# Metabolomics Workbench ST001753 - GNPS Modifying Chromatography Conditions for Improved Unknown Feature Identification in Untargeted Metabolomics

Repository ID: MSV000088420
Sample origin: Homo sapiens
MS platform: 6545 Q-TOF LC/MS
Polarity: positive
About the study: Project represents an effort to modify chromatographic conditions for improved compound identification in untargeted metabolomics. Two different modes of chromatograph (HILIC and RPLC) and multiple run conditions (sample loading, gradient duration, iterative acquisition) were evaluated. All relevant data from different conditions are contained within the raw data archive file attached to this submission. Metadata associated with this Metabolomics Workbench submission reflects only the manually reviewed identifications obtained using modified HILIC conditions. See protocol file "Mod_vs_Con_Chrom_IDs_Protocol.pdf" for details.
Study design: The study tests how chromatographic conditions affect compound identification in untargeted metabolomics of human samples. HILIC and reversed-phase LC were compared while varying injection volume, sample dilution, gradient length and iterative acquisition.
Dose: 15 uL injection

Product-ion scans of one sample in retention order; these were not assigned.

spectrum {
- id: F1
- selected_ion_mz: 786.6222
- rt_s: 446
Product m/z  relative abundance
184.0727  1.00
185.0749  0.05
}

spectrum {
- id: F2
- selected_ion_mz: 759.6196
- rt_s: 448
Product m/z  relative abundance
184.0728  1.00
185.0755  0.07
}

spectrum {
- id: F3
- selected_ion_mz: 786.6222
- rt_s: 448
Product m/z  relative abundance
184.0727  1.00
185.0757  0.05
}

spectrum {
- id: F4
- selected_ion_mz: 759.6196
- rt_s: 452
Product m/z  relative abundance
184.0729  1.00
}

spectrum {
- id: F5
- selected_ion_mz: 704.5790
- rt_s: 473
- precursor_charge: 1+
Product m/z  relative abundance
184.0729  1.00
185.0760  0.15
704.5773  0.24
}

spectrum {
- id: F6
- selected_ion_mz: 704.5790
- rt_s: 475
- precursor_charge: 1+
Product m/z  relative abundance
184.0728  1.00
185.0757  0.14
704.5767  0.24
}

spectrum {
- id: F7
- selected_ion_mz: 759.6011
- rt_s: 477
Product m/z  relative abundance
184.0731  1.00
185.0755  0.05
}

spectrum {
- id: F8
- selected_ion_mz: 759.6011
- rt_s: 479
Product m/z  relative abundance
184.0727  1.00
185.0755  0.06
}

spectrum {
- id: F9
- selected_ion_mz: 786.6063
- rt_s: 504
Product m/z  relative abundance
184.0725  1.00
185.0763  0.07
786.6011  0.62
}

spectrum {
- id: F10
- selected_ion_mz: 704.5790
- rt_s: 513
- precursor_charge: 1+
Product m/z  relative abundance
184.0727  1.00
185.0761  0.12
704.5770  0.22
}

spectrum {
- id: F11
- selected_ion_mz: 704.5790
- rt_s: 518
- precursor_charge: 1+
Product m/z  relative abundance
184.0726  1.00
185.0758  0.18
704.5766  0.20
}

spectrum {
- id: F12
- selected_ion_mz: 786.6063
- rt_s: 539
Product m/z  relative abundance
184.0727  1.00
185.0755  0.05
786.6027  0.51
}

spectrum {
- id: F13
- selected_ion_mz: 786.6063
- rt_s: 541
Product m/z  relative abundance
184.0727  1.00
185.0752  0.05
786.6018  0.46
}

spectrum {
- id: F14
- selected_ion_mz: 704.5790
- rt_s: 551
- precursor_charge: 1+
Product m/z  relative abundance
184.0727  1.00
185.0768  0.17
704.5782  0.22
}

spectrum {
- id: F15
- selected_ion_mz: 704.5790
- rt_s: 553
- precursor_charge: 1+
Product m/z  relative abundance
184.0728  1.00
185.0764  0.15
704.5778  0.21
}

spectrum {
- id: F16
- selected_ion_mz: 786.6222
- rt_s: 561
Product m/z  relative abundance
184.0729  1.00
185.0766  0.05
}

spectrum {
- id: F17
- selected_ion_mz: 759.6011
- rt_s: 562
Product m/z  relative abundance
184.0728  1.00
185.0755  0.07
}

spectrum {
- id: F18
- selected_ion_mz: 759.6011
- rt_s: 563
Product m/z  relative abundance
184.0726  1.00
185.0751  0.06
}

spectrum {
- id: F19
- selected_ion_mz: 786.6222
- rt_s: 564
Product m/z  relative abundance
184.0726  1.00
185.0759  0.06
}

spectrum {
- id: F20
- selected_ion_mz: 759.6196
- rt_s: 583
Product m/z  relative abundance
184.0728  1.00
185.0752  0.05
}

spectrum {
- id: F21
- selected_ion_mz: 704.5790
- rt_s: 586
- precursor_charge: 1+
Product m/z  relative abundance
184.0729  1.00
185.0752  0.12
704.5781  0.19
}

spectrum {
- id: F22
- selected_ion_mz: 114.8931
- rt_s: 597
Product m/z  relative abundance
40.9614  1.00
44.0135  0.30
}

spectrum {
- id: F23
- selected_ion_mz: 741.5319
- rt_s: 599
Product m/z  relative abundance
162.9573  0.05
184.0743  0.02
682.4562  0.30
683.4566  0.04
741.5300  1.00
}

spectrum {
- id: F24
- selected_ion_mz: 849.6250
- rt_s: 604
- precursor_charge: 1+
Product m/z  relative abundance
71.0745  0.02
86.0964  0.02
162.9543  0.04
666.5565  0.01
790.5460  0.12
791.5491  0.05
849.6207  1.00
}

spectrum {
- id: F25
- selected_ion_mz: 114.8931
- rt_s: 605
Product m/z  relative abundance
40.9614  1.00
44.0131  0.21
73.0728  0.13
114.8922  0.23
}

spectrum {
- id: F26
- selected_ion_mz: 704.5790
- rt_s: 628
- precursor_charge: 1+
Product m/z  relative abundance
184.0726  1.00
185.0754  0.13
704.5784  0.18
}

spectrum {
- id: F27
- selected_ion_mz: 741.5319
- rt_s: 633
Product m/z  relative abundance
86.0962  0.04
162.9552  0.05
558.4631  0.03
682.4550  0.32
683.4558  0.06
741.5300  1.00
}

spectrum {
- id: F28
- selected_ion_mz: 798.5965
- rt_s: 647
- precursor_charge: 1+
Product m/z  relative abundance
86.0975  0.03
87.0989  0.01
162.9546  0.04
164.9547  0.01
184.0726  0.19
615.5278  0.02
634.4228  0.01
714.4975  0.01
738.5176  0.01
739.5223  0.14
740.5215  0.03
798.5956  1.00
}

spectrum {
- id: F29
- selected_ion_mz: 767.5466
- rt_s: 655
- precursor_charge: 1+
Product m/z  relative abundance
86.0960  0.06
162.9549  0.06
708.4692  0.26
709.4775  0.05
767.5444  1.00
}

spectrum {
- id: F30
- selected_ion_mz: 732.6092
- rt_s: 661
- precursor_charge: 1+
Product m/z  relative abundance
184.0728  1.00
185.0763  0.17
732.6105  0.30
}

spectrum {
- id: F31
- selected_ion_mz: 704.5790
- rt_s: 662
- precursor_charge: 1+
Product m/z  relative abundance
184.0729  1.00
185.0759  0.13
704.5781  0.22
}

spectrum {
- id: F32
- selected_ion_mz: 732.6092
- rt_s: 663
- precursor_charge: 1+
Product m/z  relative abundance
184.0728  1.00
185.0758  0.18
732.6079  0.29
}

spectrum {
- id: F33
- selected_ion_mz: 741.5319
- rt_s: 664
Product m/z  relative abundance
86.0968  0.05
162.9552  0.06
558.4615  0.02
682.4553  0.30
683.4583  0.06
741.5303  1.00
}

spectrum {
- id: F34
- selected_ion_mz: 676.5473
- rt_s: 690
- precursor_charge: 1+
Product m/z  relative abundance
184.0725  1.00
185.0756  0.16
676.5460  0.17
}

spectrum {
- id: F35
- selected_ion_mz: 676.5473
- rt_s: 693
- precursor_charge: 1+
Product m/z  relative abundance
184.0728  1.00
185.0754  0.20
676.5454  0.21
}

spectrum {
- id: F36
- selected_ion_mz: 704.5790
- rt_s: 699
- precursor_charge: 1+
Product m/z  relative abundance
184.0731  1.00
185.0765  0.17
704.5789  0.21
}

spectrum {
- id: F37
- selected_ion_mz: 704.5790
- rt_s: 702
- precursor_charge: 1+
Product m/z  relative abundance
184.0728  1.00
185.0762  0.12
704.5774  0.21
}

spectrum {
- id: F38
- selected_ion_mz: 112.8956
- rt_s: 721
Product m/z  relative abundance
42.0355  0.37
56.0486  0.62
69.0078  0.25
95.0413  1.00
}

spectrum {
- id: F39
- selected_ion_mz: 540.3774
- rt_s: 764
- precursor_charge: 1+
Product m/z  relative abundance
104.1070  0.36
184.0725  0.21
478.3284  0.08
496.3402  1.00
497.3403  0.13
}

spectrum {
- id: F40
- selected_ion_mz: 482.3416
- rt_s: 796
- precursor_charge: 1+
Product m/z  relative abundance
104.1071  1.00
184.0728  0.33
464.3142  0.05
}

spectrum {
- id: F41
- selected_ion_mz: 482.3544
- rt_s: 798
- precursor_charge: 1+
Product m/z  relative abundance
86.0959  0.05
104.1071  1.00
184.0727  0.27
482.3565  0.39
}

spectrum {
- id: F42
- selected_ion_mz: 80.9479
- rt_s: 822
Product m/z  relative abundance
41.0391  0.43
62.9627  1.00
}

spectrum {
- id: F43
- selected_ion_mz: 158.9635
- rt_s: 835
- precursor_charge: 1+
Product m/z  relative abundance
58.0660  0.15
71.0730  0.20
74.0673  0.36
90.9769  1.00
112.1144  0.35
}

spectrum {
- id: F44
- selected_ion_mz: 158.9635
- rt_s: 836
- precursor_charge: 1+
Product m/z  relative abundance
72.0801  0.51
90.9764  1.00
}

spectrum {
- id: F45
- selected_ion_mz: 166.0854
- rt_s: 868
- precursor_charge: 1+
Product m/z  relative abundance
58.0654  0.24
94.0625  0.04
120.0837  0.02
122.0936  0.11
148.0875  0.01
166.0832  1.00
}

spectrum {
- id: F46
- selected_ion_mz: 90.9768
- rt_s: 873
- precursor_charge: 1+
Product m/z  relative abundance
46.9873  1.00
62.9285  0.23
65.0372  0.63
72.0795  0.95
}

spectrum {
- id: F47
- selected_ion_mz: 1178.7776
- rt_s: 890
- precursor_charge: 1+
Product m/z  relative abundance
226.9489  0.40
362.9268  0.14
430.9106  0.23
498.9008  0.12
566.8882  0.11
634.8737  0.18
702.8621  0.24
770.8502  0.57
838.8337  0.45
906.8243  1.00
907.8272  0.10
974.8132  0.52
1008.8036  0.26
1042.8042  0.75
1043.7811  0.10
1076.7942  0.13
1110.7834  0.25
1178.7601  0.11
}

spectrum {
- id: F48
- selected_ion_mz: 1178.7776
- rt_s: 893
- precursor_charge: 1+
Product m/z  relative abundance
226.9505  0.31
430.9105  0.12
498.8983  0.19
566.8848  0.14
634.8745  0.19
702.8624  0.32
770.8506  0.55
838.8406  0.38
906.8232  0.77
907.8229  0.10
940.8202  0.19
974.8122  0.62
1008.8010  0.21
1042.7985  1.00
1076.7936  0.26
1077.2964  0.08
1110.7861  0.30
1178.7727  0.17
}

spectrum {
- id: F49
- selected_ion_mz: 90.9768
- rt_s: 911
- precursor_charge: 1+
Product m/z  relative abundance
44.0485  0.14
46.9876  1.00
65.0384  0.27
}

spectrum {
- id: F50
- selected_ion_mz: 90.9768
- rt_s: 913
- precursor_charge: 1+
Product m/z  relative abundance
46.9876  1.00
65.0380  0.35
}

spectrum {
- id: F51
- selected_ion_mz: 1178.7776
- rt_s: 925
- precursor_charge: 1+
Product m/z  relative abundance
226.9509  0.42
362.9263  0.21
430.9133  0.29
498.9000  0.12
566.8856  0.13
634.8740  0.38
702.8618  0.27
770.8478  0.59
838.8361  0.47
906.8250  1.00
974.8102  0.56
1008.8059  0.23
1042.8020  0.99
1043.7996  0.12
1076.7926  0.32
1077.3052  0.15
1110.7843  0.47
1178.7670  0.19
}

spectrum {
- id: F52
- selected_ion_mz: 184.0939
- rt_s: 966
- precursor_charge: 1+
Product m/z  relative abundance
70.0646  0.57
80.0475  0.78
83.0821  0.31
125.0000  0.55
125.0191  1.00
137.0163  0.84
137.0642  0.04
}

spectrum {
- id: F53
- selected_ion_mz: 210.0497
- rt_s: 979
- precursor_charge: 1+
Product m/z  relative abundance
93.0679  0.22
118.9956  1.00
}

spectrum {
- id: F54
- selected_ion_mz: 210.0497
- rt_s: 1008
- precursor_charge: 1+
Product m/z  relative abundance
117.9869  1.00
118.9953  0.47
121.0885  0.04
210.0469  0.46
}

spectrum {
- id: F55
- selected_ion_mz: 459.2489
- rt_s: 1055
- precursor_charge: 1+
Product m/z  relative abundance
45.0452  1.00
46.0486  0.10
119.0853  0.17
135.0797  0.06
153.0521  0.04
341.1896  0.05
415.2167  0.05
}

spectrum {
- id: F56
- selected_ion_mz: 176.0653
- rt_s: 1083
Product m/z  relative abundance
92.0560  1.00
}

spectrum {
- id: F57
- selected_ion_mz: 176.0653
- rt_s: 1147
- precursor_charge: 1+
Product m/z  relative abundance
55.0533  0.28
103.0543  0.93
117.0543  1.00
176.0650  0.40
}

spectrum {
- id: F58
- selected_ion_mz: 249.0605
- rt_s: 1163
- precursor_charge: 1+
Product m/z  relative abundance
63.8336  0.02
117.9885  0.34
119.0869  0.10
249.0590  1.00
}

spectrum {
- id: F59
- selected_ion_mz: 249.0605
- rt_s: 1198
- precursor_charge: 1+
Product m/z  relative abundance
118.9952  0.18
158.9790  0.13
176.9129  0.05
207.1257  0.08
249.0596  1.00
}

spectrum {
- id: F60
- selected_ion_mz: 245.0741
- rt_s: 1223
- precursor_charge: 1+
Product m/z  relative abundance
46.0647  0.32
115.0864  0.51
116.0703  0.55
116.0924  0.05
245.0740  1.00
}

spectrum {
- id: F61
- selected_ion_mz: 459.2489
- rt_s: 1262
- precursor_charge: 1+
Product m/z  relative abundance
45.0451  1.00
119.0861  0.10
135.0789  0.16
153.0506  0.05
160.0325  0.08
195.0945  0.04
271.1108  0.08
}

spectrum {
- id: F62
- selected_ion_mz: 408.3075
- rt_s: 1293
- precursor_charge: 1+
Product m/z  relative abundance
45.0339  0.10
45.0455  0.36
81.0194  0.89
94.0247  0.84
108.0391  0.12
133.0852  0.22
139.1115  0.13
150.0887  0.27
164.1023  0.22
178.1180  0.10
195.1208  0.13
206.1129  0.15
206.1498  0.20
221.1776  0.27
248.1603  0.21
250.1771  1.00
349.1314  0.12
408.3074  0.56
}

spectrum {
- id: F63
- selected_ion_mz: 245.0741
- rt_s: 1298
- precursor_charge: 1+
Product m/z  relative abundance
70.0638  0.09
135.0799  0.06
200.1230  0.20
227.1546  0.08
245.0747  1.00
}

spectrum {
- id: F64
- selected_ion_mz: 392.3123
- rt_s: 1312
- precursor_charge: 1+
Product m/z  relative abundance
45.0457  0.22
89.0565  0.03
94.0257  0.17
101.0606  0.07
125.0928  0.05
150.0842  0.12
164.1004  0.03
200.9736  0.02
209.0993  0.05
221.1411  0.16
221.1769  0.11
250.1757  0.07
261.1658  0.02
262.1772  0.17
276.1961  0.12
346.2262  0.08
375.1875  0.05
392.3101  1.00
}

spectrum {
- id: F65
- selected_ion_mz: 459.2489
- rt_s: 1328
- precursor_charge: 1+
Product m/z  relative abundance
45.0456  1.00
89.0612  0.12
91.0568  0.05
119.0856  0.23
120.0878  0.11
228.9988  0.06
333.8611  0.04
385.1819  0.04
}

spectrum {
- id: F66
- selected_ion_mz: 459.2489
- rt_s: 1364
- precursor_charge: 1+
Product m/z  relative abundance
45.0455  1.00
107.0855  0.05
119.0842  0.21
133.0638  0.07
135.0794  0.04
137.0584  0.08
225.0749  0.06
371.2242  0.04
}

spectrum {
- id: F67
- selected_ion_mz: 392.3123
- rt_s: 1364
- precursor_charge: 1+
Product m/z  relative abundance
45.0348  0.23
81.0729  0.13
89.0604  0.16
94.0256  0.26
95.0307  0.09
136.0735  0.19
236.1646  0.27
238.1759  0.05
262.1806  0.10
262.9169  0.02
264.1861  0.13
276.1789  0.17
290.2466  0.04
298.1827  0.03
306.1165  0.03
374.2938  0.06
375.2717  0.06
392.3093  1.00
}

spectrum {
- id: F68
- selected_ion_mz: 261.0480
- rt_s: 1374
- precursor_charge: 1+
Product m/z  relative abundance
67.0573  0.25
67.0801  0.12
203.1036  0.88
225.0886  0.24
243.0655  1.00
243.1282  0.05
}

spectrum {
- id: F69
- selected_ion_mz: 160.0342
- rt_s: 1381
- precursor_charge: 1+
Product m/z  relative abundance
60.0824  0.37
71.0723  0.28
72.0793  1.00
80.0480  0.43
86.0626  0.75
100.0792  0.09
160.0365  0.25
}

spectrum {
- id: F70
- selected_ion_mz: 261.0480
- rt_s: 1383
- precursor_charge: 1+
Product m/z  relative abundance
45.0344  1.00
167.1039  0.75
251.1740  0.05
}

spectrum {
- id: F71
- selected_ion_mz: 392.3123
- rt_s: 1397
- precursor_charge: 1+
Product m/z  relative abundance
45.0343  0.12
99.0800  0.09
170.1155  0.11
178.1179  0.08
221.1732  0.05
224.1969  0.04
262.1771  0.53
263.1824  0.10
276.1915  0.31
277.1922  0.09
290.2060  0.04
348.2841  0.14
361.1322  0.14
392.3114  1.00
}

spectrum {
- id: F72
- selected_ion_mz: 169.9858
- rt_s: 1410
Product m/z  relative abundance
61.0878  0.17
69.0686  0.44
70.0659  1.00
96.9361  0.22
107.0841  0.56
111.0878  0.20
124.1132  0.98
}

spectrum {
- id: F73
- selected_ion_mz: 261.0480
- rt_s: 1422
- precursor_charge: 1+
Product m/z  relative abundance
109.0624  1.00
109.1000  0.04
}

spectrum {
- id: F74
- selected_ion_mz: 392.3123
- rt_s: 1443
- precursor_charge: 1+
Product m/z  relative abundance
40.9625  0.13
81.0184  0.33
89.0612  0.05
94.0249  0.12
108.0805  0.06
123.0653  0.05
128.9528  0.07
150.0848  0.03
162.1162  0.09
178.1147  0.07
221.1716  0.08
250.1735  0.03
251.1808  0.07
262.1764  0.53
276.1903  0.06
278.1213  0.04
348.1771  0.04
392.3130  1.00
}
